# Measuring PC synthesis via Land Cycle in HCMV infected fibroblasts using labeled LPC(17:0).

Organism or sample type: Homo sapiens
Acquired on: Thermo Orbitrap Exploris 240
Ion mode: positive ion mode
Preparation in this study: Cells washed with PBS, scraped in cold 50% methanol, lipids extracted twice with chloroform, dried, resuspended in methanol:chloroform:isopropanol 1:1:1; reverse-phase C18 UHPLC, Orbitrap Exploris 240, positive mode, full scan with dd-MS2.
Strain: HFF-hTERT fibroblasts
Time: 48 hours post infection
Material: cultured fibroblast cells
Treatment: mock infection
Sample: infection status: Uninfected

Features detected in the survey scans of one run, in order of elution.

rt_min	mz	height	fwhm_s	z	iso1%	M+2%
11.97	633.5576	2.0e5	4	1	36	-
11.97	1032.8940	1.9e5	7	1	86	-
11.97	577.5188	8.1e4	6	-	-	-
11.97	1325.3687	5.8e4	5	-	-	-
11.98	963.9097	1.3e5	10	1	66	-
11.98	1324.8681	1.0e5	4	-	-	-
11.98	953.7560	1.0e5	6	1	56	-
11.98	575.5031	8.2e4	15	-	-	-
11.98	574.3160	6.1e4	31	-	-	-
11.98	964.7175	6.0e4	9	1	82	-
11.98	617.4661	5.4e4	52	-	-	-
11.98	381.2975	5.4e4	10	-	-	-
11.99	895.7137	5.6e5	7	1	65	18
11.99	841.8001	2.1e5	6	1	44	-
11.99	925.8938	1.2e5	5	1	63	-
11.99	947.7276	1.2e5	7	1	43	-
11.99	857.6984	1.2e5	7	1	47	-
11.99	1323.8681	7.5e4	4	-	-	-
11.99	490.3890	7.4e4	21	-	-	-
11.99	462.2657	5.8e4	49	-	-	-
12.01	841.7241	5.3e5	7	1	59	24
12.01	878.8155	2.1e5	6	-	-	-
12.01	907.8502	2.0e5	7	-	-	-
12.01	915.7396	7.6e4	8	-	-	-
12.01	929.8338	7.2e4	7	-	-	-
12.02	924.7998	6.0e5	7	1	73	-
12.02	910.7843	2.2e5	4	1	80	-
12.02	994.8782	2.1e5	5	1	57	-
12.02	929.7553	1.6e5	8	1	83	-
12.02	503.4134	6.6e4	26	-	-	-
12.03	559.4933	5.4e4	26	-	-	-
12.05	1008.8940	3.4e5	7	1	77	-
12.05	1647.4481	2.6e5	5	1	139	-
12.05	1646.4471	1.6e5	4	-	-	-
12.05	786.7114	6.2e4	3	-	-	-
12.06	738.7116	3.7e5	5	1	44	19
12.06	716.6334	3.6e5	5	-	-	-
12.06	800.7269	3.6e5	5	1	60	-
12.06	654.6178	3.1e5	5	1	43	-
12.06	721.5887	2.5e5	4	1	67	-
12.06	892.7422	8.7e4	16	-	-	-
12.06	737.5624	5.5e4	3	-	-	-
12.06	299.0616	5.4e4	16	-	-	-
12.06	724.6961	5.2e4	3	-	-	-
12.08	921.7293	6.2e5	7	1	58	16
12.08	868.8193	3.4e5	7	1	31	-
12.08	951.9098	3.4e5	7	1	75	27
12.08	904.8314	3.0e5	8	1	85	-
12.08	928.8138	2.8e5	6	1	28	-
12.08	975.8196	7.4e4	11	-	-	-
12.08	631.4817	6.4e4	16	-	-	-
12.08	768.7068	6.3e4	15	-	-	-
12.08	402.2081	5.0e4	14	-	-	-
12.09	883.7137	2.2e5	7	1	63	-
12.09	826.7428	1.4e5	5	1	63	-
12.09	941.7556	9.2e4	7	-	-	-
12.09	990.7337	8.1e4	5	-	-	-
12.09	282.2790	5.1e4	7	-	-	-
12.10	936.7997	3.1e5	6	1	48	-
12.10	742.6490	2.5e5	4	1	63	-
12.10	1020.8943	1.7e5	6	1	58	-
12.10	747.6046	1.4e5	4	-	-	-
12.10	973.7431	9.7e4	7	1	49	-
12.10	955.7713	8.6e4	7	-	-	-
12.10	277.1797	7.7e4	32	-	-	-
12.10	484.1553	6.4e4	25	-	-	-
12.10	906.2580	5.9e4	19	-	-	-
12.12	867.8160	6.0e5	8	-	-	-
12.12	766.5800	5.7e4	70	-	-	-
12.12	381.2975	5.3e4	7	-	-	-
12.13	894.8479	3.5e5	5	1	62	22
12.13	866.8157	2.1e5	6	-	-	-
12.13	845.6981	1.4e5	5	-	-	-
12.13	846.7017	1.3e5	3	-	-	-
12.13	952.8224	7.0e4	6	-	-	-
12.13	880.8316	6.3e4	10	-	-	-
12.13	660.3528	5.3e4	69	-	-	-
12.13	938.8946	5.3e4	10	-	-	-
12.14	1361.3761	7.3e4	3	-	-	-
12.14	956.7749	5.1e4	7	-	-	-
12.16	996.8943	2.6e5	12	1	69	-
12.16	931.8493	1.7e5	9	-	-	-
12.16	917.7552	1.3e5	7	1	54	-
12.16	551.5032	8.3e4	10	-	-	-
12.17	912.7998	5.3e5	10	1	63	19
12.17	974.8158	1.1e5	16	-	-	-
12.17	700.2517	7.3e4	92	-	-	-
12.17	1001.9257	6.3e4	5	-	-	-
12.17	532.2750	5.3e4	10	-	-	-
12.19	762.7115	1.5e5	5	1	48	-
12.19	909.7291	1.3e5	8	1	62	-
12.19	685.5890	8.9e4	10	1	56	-
12.20	893.7553	6.0e5	8	1	60	-
12.20	855.8155	2.9e5	7	1	69	21
12.20	713.5627	1.1e5	9	-	-	-
12.20	734.6805	1.0e5	6	-	-	-
12.20	860.7709	7.6e4	7	-	-	-
12.20	962.8161	7.3e4	14	-	-	-
12.20	764.6389	5.8e4	7	-	-	-
12.20	447.3468	5.5e4	6	-	-	-
12.21	871.7135	4.2e5	6	1	54	16
12.21	906.8478	3.2e5	6	-	-	-
12.21	977.9254	1.7e5	7	1	73	31
12.21	939.9096	1.5e5	7	1	94	39
12.21	1481.3277	1.3e5	3	-	-	-
12.21	1322.1747	1.0e5	3	-	-	-
12.21	764.7280	9.2e4	7	-	-	-
12.21	680.6335	8.4e4	8	-	-	-
12.21	924.7307	6.1e4	6	-	-	-
12.23	642.6179	4.3e5	4	1	53	-
12.23	1272.1583	4.0e5	3	1	105	51
12.23	938.8154	3.7e5	7	1	68	25
12.23	663.5474	2.5e5	4	1	35	-
12.23	712.6958	2.0e5	3	-	-	-
12.23	1022.9097	1.7e5	7	1	74	37
12.23	684.6647	1.3e5	3	-	-	-
12.23	1268.2063	1.3e5	3	-	-	-
12.23	441.2977	7.7e4	144	-	-	-
12.23	676.5562	6.5e4	8	-	-	-
12.23	371.3155	5.7e4	42	-	-	-
12.24	718.6489	5.6e5	5	1	63	17
12.24	802.7424	3.7e5	5	1	54	-
12.24	723.6044	3.0e5	5	1	57	-
12.24	573.4400	6.4e4	71	-	-	-
12.24	943.7713	6.0e4	7	1	78	-
12.25	1506.3402	6.8e4	5	1	137	-
12.25	940.7171	6.4e4	12	-	-	-
12.25	503.4134	5.4e4	11	-	-	-
12.27	1721.4670	2.2e5	4	1	160	-
12.27	1299.1766	1.8e5	3	-	-	-
12.27	1298.1740	1.3e5	3	-	-	-
12.27	769.6730	8.4e4	20	-	-	-
12.27	977.8345	8.0e4	14	-	-	-
12.27	661.4923	6.2e4	23	-	-	-
12.27	490.3161	5.7e4	17	-	-	-
12.27	835.2376	5.6e4	16	-	-	-
12.28	965.9254	5.5e5	7	1	62	15
12.28	886.7862	2.3e5	6	1	50	-
12.28	949.7430	1.5e5	7	1	52	-
12.29	950.8158	4.1e5	6	1	61	-
12.29	932.8260	6.5e4	9	1	78	-
12.29	952.9123	6.3e4	10	-	-	-
12.31	1532.3571	2.9e5	5	1	114	62
12.31	577.5187	2.1e5	9	1	41	-
12.31	1034.9097	1.9e5	5	1	72	-
12.31	1340.1644	1.6e5	4	1	99	-
12.31	758.5666	1.2e5	6	1	69	-
12.31	1403.3276	1.1e5	5	-	-	-
12.31	906.8625	1.1e5	4	-	-	-
12.31	928.8441	9.5e4	5	-	-	-
12.31	489.4152	7.6e4	55	-	-	-
12.31	939.7139	5.2e4	4	-	-	-
12.32	710.6802	5.5e5	6	1	60	15
12.32	750.7112	2.3e5	4	1	40	-
12.32	695.6438	2.3e5	5	-	-	-
12.32	724.6958	2.2e5	5	1	39	-
12.32	741.5763	2.0e5	5	1	52	-
12.32	843.8159	1.4e5	5	-	-	-
12.32	1063.8649	1.3e5	6	1	91	-
12.32	966.7334	1.2e5	11	-	-	-
12.32	907.8655	1.1e5	4	-	-	-
12.32	225.1961	9.2e4	14	-	-	-
12.32	531.4622	9.1e4	43	-	-	-
12.32	682.6488	8.4e4	4	-	-	-
12.32	492.4260	8.0e4	40	-	-	-
12.32	604.5378	7.2e4	11	-	-	-
12.32	731.5470	6.9e4	3	-	-	-
12.32	934.8940	6.5e4	4	-	-	-
12.32	426.3425	5.7e4	29	-	-	-
12.32	529.4138	5.4e4	11	-	-	-
12.34	880.8307	1.4e5	5	-	-	-
12.34	859.7137	9.0e4	4	-	-	-
12.34	447.1561	6.1e4	48	-	-	-
12.34	907.2578	5.7e4	6	-	-	-
12.35	843.7396	3.9e5	5	1	75	26
12.35	706.6491	1.9e5	5	1	57	-
12.35	488.3370	5.2e4	16	-	-	-
12.36	1010.9097	4.3e5	14	1	78	-
12.36	931.7709	2.3e5	12	1	61	-
12.36	999.9131	2.1e5	16	-	-	-
12.36	603.5344	2.1e5	10	-	-	-
12.36	919.7709	1.6e5	14	1	74	-
12.36	790.7425	1.2e5	4	1	68	-
12.36	711.6040	1.2e5	3	-	-	-
12.36	964.8313	1.0e5	12	-	-	-
12.36	947.7449	5.3e4	5	-	-	-
12.36	299.0616	5.2e4	8	-	-	-
12.36	402.2081	5.1e4	12	-	-	-
12.38	930.8295	2.6e5	6	-	-	-
12.38	1060.9258	6.1e4	4	-	-	-
12.38	420.2188	5.9e4	53	-	-	-
12.38	892.8677	5.9e4	3	-	-	-
12.39	744.6646	2.0e5	6	1	72	-
12.39	749.6199	1.6e5	3	-	-	-
12.39	976.8315	1.4e5	7	-	-	-
12.39	828.7579	1.2e5	4	1	67	-
12.39	991.9410	1.1e5	7	-	-	-
12.39	543.4294	7.2e4	12	-	-	-
12.39	1003.9413	6.8e4	10	-	-	-
12.39	808.7744	6.5e4	6	-	-	-
